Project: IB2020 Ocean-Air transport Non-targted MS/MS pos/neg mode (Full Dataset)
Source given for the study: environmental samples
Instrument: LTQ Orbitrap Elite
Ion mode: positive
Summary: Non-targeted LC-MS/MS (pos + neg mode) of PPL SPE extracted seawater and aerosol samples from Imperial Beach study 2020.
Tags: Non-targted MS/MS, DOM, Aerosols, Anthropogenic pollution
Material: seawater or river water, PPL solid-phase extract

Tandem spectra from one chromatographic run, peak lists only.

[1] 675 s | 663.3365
309.2803 | 9 / 311.2955 | 8 / 543.3840 | 35 / 544.3848 | 19 / 663.3356 | 999

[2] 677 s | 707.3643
587.4107 | 28 / 588.4133 | 10 / 707.3599 | 999

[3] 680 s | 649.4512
649.4474 | 999

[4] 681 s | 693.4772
311.2935 | 10 / 693.4731 | 999

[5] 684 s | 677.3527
557.3989 | 34 / 558.4025 | 11 / 677.3489 | 999

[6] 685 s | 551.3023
519.2736 | 5 / 523.3064 | 34 / 524.3074 | 13 / 551.2988 | 999

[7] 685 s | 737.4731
72.9992 | 667 / 164.0076 | 711 / 234.7412 | 705 / 288.7690 | 710 / 704.4249 | 999 / 705.4302 | 954

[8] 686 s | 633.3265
513.3737 | 35 / 514.3755 | 11 / 553.3682 | 6 / 633.3232 | 999

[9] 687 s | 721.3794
601.4263 | 25 / 602.4323 | 10 / 721.3730 | 999

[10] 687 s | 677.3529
557.4005 | 36 / 558.4008 | 17 / 677.3491 | 999

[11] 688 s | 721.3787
601.4262 | 25 / 602.4305 | 12 / 721.3748 | 999

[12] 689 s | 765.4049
645.4540 | 16 / 646.4605 | 11 / 765.4003 | 999

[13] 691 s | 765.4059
645.4501 | 21 / 646.4438 | 7 / 765.4004 | 999

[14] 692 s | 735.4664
65.9520 | 10 / 83.8823 | 11 / 86.0496 | 10 / 123.1227 | 11 / 127.0341 | 11 / 156.8152 | 10 / 176.8992 | 11 / 189.1402 | 10 / 247.1529 | 9 / 298.0761 | 13 / 302.0100 | 11 / 338.3357 | 11 / 366.4026 | 11 / 368.2279 | 10 / 374.3112 | 12 / 406.6893 | 12 / 463.2424 | 10 / 515.3253 | 11 / 535.3198 | 38 / 655.4820 | 13 / 703.4402 | 58 / 735.4699 | 999

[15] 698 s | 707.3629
69.1018 | 177 / 95.0846 | 212 / 126.0626 | 183 / 152.0224 | 190 / 176.0371 | 165 / 247.9927 | 192 / 379.9377 | 169 / 410.4261 | 174 / 422.1472 | 185 / 532.6656 | 281 / 555.3482 | 175 / 587.4102 | 999 / 661.3584 | 187 / 702.3255 | 170

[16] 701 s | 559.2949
439.3370 | 8 / 559.2911 | 999

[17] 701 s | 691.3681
571.4171 | 33 / 685.4547 | 7 / 691.3635 | 999

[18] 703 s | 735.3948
84.9323 | 5 / 109.9063 | 5 / 120.9080 | 5 / 169.1607 | 6 / 173.2001 | 5 / 178.1138 | 6 / 254.7402 | 6 / 262.0360 | 6 / 274.8817 | 5 / 298.6853 | 6 / 350.0014 | 6 / 435.4023 | 5 / 469.1147 | 6 / 550.9364 | 5 / 615.4401 | 29 / 721.4445 | 6 / 735.3869 | 999

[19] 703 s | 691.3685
571.4167 | 32 / 572.4162 | 8 / 691.3638 | 999

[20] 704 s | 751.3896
75.0248 | 190 / 141.8482 | 221 / 186.1289 | 213 / 186.9814 | 215 / 188.8537 | 226 / 200.1278 | 215 / 234.0084 | 230 / 274.7391 | 248 / 280.0853 | 209 / 347.2177 | 493 / 349.2327 | 393 / 353.6948 | 232 / 354.0865 | 253 / 381.7643 | 213 / 425.2668 | 252 / 427.2751 | 210 / 445.6971 | 215 / 631.4401 | 999 / 632.4307 | 248 / 689.9850 | 209

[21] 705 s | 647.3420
527.3898 | 33 / 528.3942 | 9 / 567.3773 | 6 / 647.3384 | 999

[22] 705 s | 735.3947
70.0928 | 57 / 73.8947 | 52 / 96.0362 | 50 / 98.9400 | 98 / 102.8979 | 53 / 110.9574 | 54 / 545.1339 | 67 / 586.4535 | 64 / 735.3885 | 999

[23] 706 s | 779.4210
89.0645 | 19 / 135.9543 | 21 / 158.2052 | 19 / 338.9918 | 21 / 348.1964 | 22 / 627.5877 | 23 / 675.2971 | 23 / 721.4191 | 31 / 779.4147 | 999

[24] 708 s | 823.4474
51.0066 | 14 / 98.1188 | 16 / 117.9427 | 15 / 319.6814 | 16 / 334.1895 | 17 / 462.1710 | 15 / 477.7245 | 16 / 529.3381 | 16 / 572.9105 | 18 / 596.6442 | 15 / 638.4413 | 16 / 703.4891 | 33 / 704.4919 | 39 / 821.5573 | 17 / 823.4418 | 999

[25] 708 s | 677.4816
676.4649 | 46 / 677.3440 | 57 / 677.4783 | 999 / 677.5767 | 35 / 677.6218 | 29

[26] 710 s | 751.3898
113.9209 | 5 / 144.8551 | 7 / 149.9915 | 6 / 169.9296 | 5 / 187.2397 | 6 / 282.2376 | 7 / 337.7080 | 6 / 349.2347 | 7 / 529.6820 | 7 / 627.0798 | 6 / 631.4341 | 39 / 632.4387 | 15 / 751.3862 | 999

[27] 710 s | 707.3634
587.4118 | 25 / 588.4107 | 7 / 707.3596 | 999

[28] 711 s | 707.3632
587.4114 | 25 / 588.4121 | 12 / 707.3594 | 999

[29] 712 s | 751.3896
57.9361 | 7 / 70.9721 | 6 / 78.9886 | 6 / 82.0162 | 6 / 100.0567 | 7 / 169.0197 | 6 / 187.0103 | 7 / 196.0181 | 8 / 199.2129 | 7 / 329.2794 | 8 / 347.2172 | 7 / 363.6687 | 7 / 449.5392 | 8 / 477.2486 | 8 / 621.8992 | 7 / 631.4320 | 22 / 632.4327 | 12 / 751.3875 | 999

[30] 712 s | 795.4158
85.1218 | 5 / 193.9950 | 5 / 227.1998 | 140 / 275.0226 | 6 / 329.2155 | 6 / 355.7873 | 6 / 397.8929 | 6 / 473.3359 | 6 / 518.6244 | 5 / 588.1495 | 6 / 612.4979 | 6 / 624.3660 | 8 / 649.2661 | 6 / 675.4627 | 26 / 676.4548 | 10 / 683.5052 | 6 / 784.3205 | 6 / 795.4103 | 999

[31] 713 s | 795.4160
227.1997 | 574 / 675.4531 | 19 / 795.4111 | 999

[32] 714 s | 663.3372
309.2774 | 14 / 311.2921 | 16 / 543.3845 | 36 / 544.3818 | 12 / 663.3278 | 999

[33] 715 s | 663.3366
115.0858 | 7 / 309.2781 | 9 / 311.2950 | 16 / 543.3831 | 32 / 544.3856 | 15 / 663.3267 | 999

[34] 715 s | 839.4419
69.0684 | 11 / 152.9866 | 11 / 284.2518 | 11 / 352.0247 | 10 / 373.7747 | 11 / 408.1842 | 11 / 439.5014 | 11 / 450.4096 | 11 / 546.4048 | 11 / 583.2418 | 21 / 666.0895 | 10 / 673.5109 | 11 / 690.9508 | 11 / 705.7132 | 10 / 719.4871 | 14 / 812.9413 | 11 / 839.4331 | 999

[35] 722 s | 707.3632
227.2009 | 9 / 586.4326 | 6 / 587.4098 | 24 / 588.4084 | 8 / 707.3603 | 999

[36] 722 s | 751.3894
75.0103 | 7 / 122.1140 | 9 / 141.1497 | 9 / 155.8156 | 8 / 278.9993 | 8 / 314.0622 | 9 / 330.1920 | 8 / 358.8790 | 9 / 414.0121 | 8 / 415.3757 | 8 / 457.6635 | 8 / 502.6080 | 8 / 630.4521 | 14 / 631.4308 | 25 / 632.4299 | 9 / 700.2478 | 8 / 737.5074 | 8 / 751.3872 | 999

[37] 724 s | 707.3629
227.1992 | 6 / 309.2763 | 5 / 586.4307 | 11 / 587.4111 | 29 / 707.3607 | 999

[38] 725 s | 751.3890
70.0560 | 5 / 603.3906 | 6 / 630.4491 | 7 / 631.4352 | 23 / 632.4324 | 5 / 678.0241 | 5 / 751.3861 | 999

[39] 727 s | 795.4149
112.8442 | 7 / 124.1081 | 6 / 151.9072 | 7 / 171.0102 | 7 / 195.0029 | 12 / 196.1813 | 8 / 198.9736 | 11 / 231.2949 | 7 / 240.0725 | 11 / 358.2462 | 7 / 362.8902 | 7 / 375.6880 | 10 / 396.2684 | 9 / 407.7896 | 7 / 489.4834 | 7 / 576.5393 | 7 / 581.2330 | 7 / 675.4571 | 20 / 700.1534 | 6 / 731.3871 | 8 / 795.4116 | 999

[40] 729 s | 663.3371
68.9181 | 88 / 80.9020 | 88 / 91.1047 | 97 / 103.0383 | 89 / 307.7512 | 90 / 309.2769 | 999 / 310.2812 | 295 / 311.2938 | 172 / 355.8719 | 92 / 357.2462 | 105 / 362.2600 | 127 / 378.1900 | 95 / 405.2693 | 164 / 422.7243 | 98 / 521.6544 | 94 / 543.3817 | 623 / 544.3821 | 141 / 573.8881 | 96 / 588.2181 | 99

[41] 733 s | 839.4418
84.0989 | 14 / 89.8613 | 14 / 129.8461 | 16 / 131.9841 | 16 / 149.9851 | 15 / 197.2113 | 16 / 252.2504 | 16 / 253.0903 | 17 / 253.2229 | 16 / 260.9476 | 18 / 297.2468 | 16 / 402.0992 | 17 / 430.4579 | 17 / 583.2437 | 27 / 715.4838 | 19 / 719.4747 | 30 / 774.5561 | 16 / 839.4337 | 999

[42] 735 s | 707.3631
79.9214 | 171 / 166.1521 | 184 / 166.8918 | 188 / 286.0492 | 197 / 309.3320 | 180 / 373.8224 | 190 / 387.2891 | 200 / 425.2636 | 399 / 449.2994 | 221 / 461.1247 | 204 / 467.4683 | 206 / 550.4882 | 198 / 587.4091 | 999 / 588.4135 | 341

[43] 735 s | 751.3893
57.9936 | 188 / 85.9761 | 236 / 93.0130 | 236 / 102.0051 | 272 / 160.1375 | 244 / 175.1572 | 214 / 284.2673 | 375 / 326.9260 | 235 / 347.2172 | 249 / 398.0436 | 247 / 452.0162 | 194 / 467.9866 | 202 / 521.2927 | 238 / 631.4334 | 999 / 632.4390 | 225 / 718.2401 | 235

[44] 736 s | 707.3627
98.9113 | 5 / 114.9238 | 5 / 116.9714 | 5 / 140.9012 | 6 / 170.9392 | 6 / 187.1076 | 6 / 228.7853 | 6 / 240.0020 | 6 / 304.6681 | 6 / 329.0457 | 5 / 389.1346 | 6 / 411.2324 | 6 / 413.2651 | 16 / 447.8225 | 6 / 537.9295 | 5 / 587.4043 | 18 / 707.3522 | 999

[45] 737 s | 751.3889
63.9884 | 7 / 81.0433 | 7 / 83.9654 | 6 / 154.0592 | 7 / 167.8232 | 7 / 208.9658 | 7 / 331.9277 | 8 / 339.2304 | 7 / 347.2190 | 8 / 388.8216 | 8 / 496.2970 | 7 / 631.4307 | 20 / 673.2363 | 8 / 751.3871 | 999

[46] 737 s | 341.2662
340.3553 | 11 / 341.2290 | 118 / 341.2644 | 999 / 341.3597 | 233 / 341.3947 | 27

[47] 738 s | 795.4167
62.0882 | 9 / 89.0216 | 11 / 104.9946 | 9 / 124.0122 | 11 / 141.9833 | 10 / 195.0036 | 23 / 198.9742 | 45 / 317.0396 | 10 / 409.2183 | 9 / 474.2390 | 11 / 477.5692 | 10 / 491.1940 | 11 / 514.9446 | 10 / 676.7876 | 10 / 795.4114 | 999

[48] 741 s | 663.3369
128.0293 | 147 / 309.2774 | 79 / 310.2797 | 31 / 311.2932 | 64 / 334.2346 | 56 / 335.2372 | 21 / 403.2551 | 40 / 421.2659 | 608 / 422.2693 | 170 / 435.2819 | 62 / 436.2831 | 18 / 530.4545 | 28 / 543.3821 | 44 / 544.3904 | 17 / 558.4471 | 68 / 559.4536 | 21 / 576.4574 | 392 / 577.4601 | 203 / 601.4949 | 36 / 645.4802 | 94 / 646.4830 | 54 / 663.3357 | 999

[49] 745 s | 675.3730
435.2815 | 17 / 555.4210 | 28 / 556.4149 | 7 / 675.3701 | 999

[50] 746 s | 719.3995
117.1337 | 5 / 213.0949 | 6 / 298.1952 | 6 / 422.4403 | 5 / 446.1318 | 7 / 453.2144 | 8 / 474.6641 | 5 / 477.1608 | 5 / 599.4444 | 26 / 719.3937 | 999

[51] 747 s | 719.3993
70.0609 | 5 / 122.8412 | 6 / 125.8761 | 6 / 161.9600 | 6 / 171.9267 | 5 / 178.8249 | 6 / 241.2497 | 5 / 326.0049 | 6 / 451.0155 | 5 / 453.2188 | 12 / 465.7502 | 5 / 529.7091 | 6 / 599.4442 | 26 / 600.4424 | 8 / 719.3935 | 999

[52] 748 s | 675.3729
59.9541 | 10 / 91.0992 | 13 / 101.9307 | 7 / 200.2554 | 8 / 278.2582 | 8 / 299.8591 | 9 / 367.8903 | 9 / 368.3131 | 9 / 412.2092 | 8 / 465.0323 | 9 / 517.3919 | 9 / 523.4623 | 10 / 555.4221 | 38 / 666.8652 | 10 / 675.3696 | 999

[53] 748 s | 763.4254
76.0907 | 8 / 95.0309 | 8 / 102.9550 | 7 / 106.0176 | 8 / 162.8304 | 9 / 164.0078 | 14 / 277.2051 | 8 / 278.8149 | 8 / 295.9765 | 8 / 385.7736 | 9 / 426.0395 | 9 / 428.1887 | 10 / 455.9623 | 8 / 524.4471 | 8 / 643.4659 | 15 / 763.4189 | 999

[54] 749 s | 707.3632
54.9764 | 183 / 64.9405 | 208 / 114.0492 | 218 / 120.9888 | 254 / 141.1253 | 252 / 156.0425 | 226 / 183.9401 | 218 / 242.0975 | 220 / 267.1838 | 257 / 283.2616 | 999 / 284.2650 | 721 / 287.0554 | 195 / 321.8526 | 278 / 382.2575 | 223 / 425.3706 | 673 / 462.2720 | 210 / 557.4612 | 225 / 587.4100 | 870 / 699.9753 | 228 / 703.8389 | 233

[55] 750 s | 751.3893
60.0313 | 8 / 78.0599 | 8 / 80.0322 | 10 / 82.0060 | 9 / 97.9267 | 8 / 99.9149 | 9 / 142.8672 | 9 / 149.1301 | 10 / 302.6719 | 14 / 347.2184 | 19 / 347.2574 | 13 / 362.1343 | 9 / 534.1681 | 11 / 593.9415 | 9 / 631.4319 | 26 / 671.9824 | 10 / 740.4260 | 9 / 751.3864 | 999

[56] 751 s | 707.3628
53.0522 | 215 / 82.9340 | 260 / 84.0801 | 847 / 95.1047 | 211 / 150.0269 | 259 / 191.8492 | 255 / 206.1537 | 231 / 283.2612 | 594 / 309.2787 | 404 / 334.7235 | 237 / 348.3217 | 293 / 362.2704 | 258 / 425.3727 | 999 / 569.3414 | 256 / 587.4073 | 786 / 602.1254 | 256

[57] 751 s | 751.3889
51.9941 | 10 / 92.0824 | 11 / 100.1229 | 11 / 119.9101 | 10 / 164.0085 | 13 / 178.7982 | 9 / 303.9598 | 10 / 319.7006 | 11 / 358.1249 | 10 / 379.3462 | 11 / 400.9850 | 10 / 409.6887 | 11 / 515.2187 | 10 / 631.4240 | 28 / 742.3260 | 12 / 751.3863 | 999

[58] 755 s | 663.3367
105.0190 | 8 / 128.0316 | 24 / 186.1205 | 8 / 292.7824 | 9 / 307.2626 | 39 / 308.2677 | 16 / 309.2776 | 315 / 310.2808 | 98 / 311.2934 | 60 / 312.1009 | 10 / 312.2990 | 14 / 334.2374 | 16 / 420.3295 | 14 / 421.2661 | 60 / 435.2835 | 23 / 483.9281 | 9 / 495.2594 | 13 / 543.3812 | 43 / 576.4565 | 70 / 642.3354 | 10 / 645.4771 | 28 / 663.3336 | 999

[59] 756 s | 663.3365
128.0313 | 34 / 139.0907 | 10 / 269.8797 | 10 / 307.2608 | 31 / 309.2774 | 370 / 310.2809 | 80 / 311.2929 | 63 / 312.2972 | 18 / 334.2336 | 15 / 402.0333 | 10 / 421.2648 | 106 / 422.2663 | 14 / 435.2822 | 115 / 436.2822 | 19 / 543.3832 | 40 / 558.4382 | 25 / 576.4551 | 74 / 577.4512 | 15 / 632.4088 | 10 / 645.4714 | 23 / 646.4813 | 14 / 663.3334 | 999

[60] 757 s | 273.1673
255.1739 | 6 / 273.1659 | 999

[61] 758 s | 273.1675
255.1734 | 6 / 273.1659 | 999

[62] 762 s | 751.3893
88.0892 | 610 / 184.2281 | 566 / 194.9354 | 688 / 227.7942 | 572 / 231.8082 | 686 / 262.2604 | 850 / 427.2794 | 999 / 441.0665 | 670 / 578.2950 | 662 / 625.2811 | 604 / 631.4259 | 938 / 713.9802 | 672

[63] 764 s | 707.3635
55.0401 | 8 / 140.0944 | 10 / 143.8762 | 11 / 167.9782 | 11 / 286.8531 | 10 / 427.2778 | 11 / 495.3373 | 9 / 497.3401 | 14 / 518.6104 | 14 / 566.3311 | 9 / 587.4033 | 23 / 619.4687 | 10 / 694.8929 | 10 / 707.3602 | 999
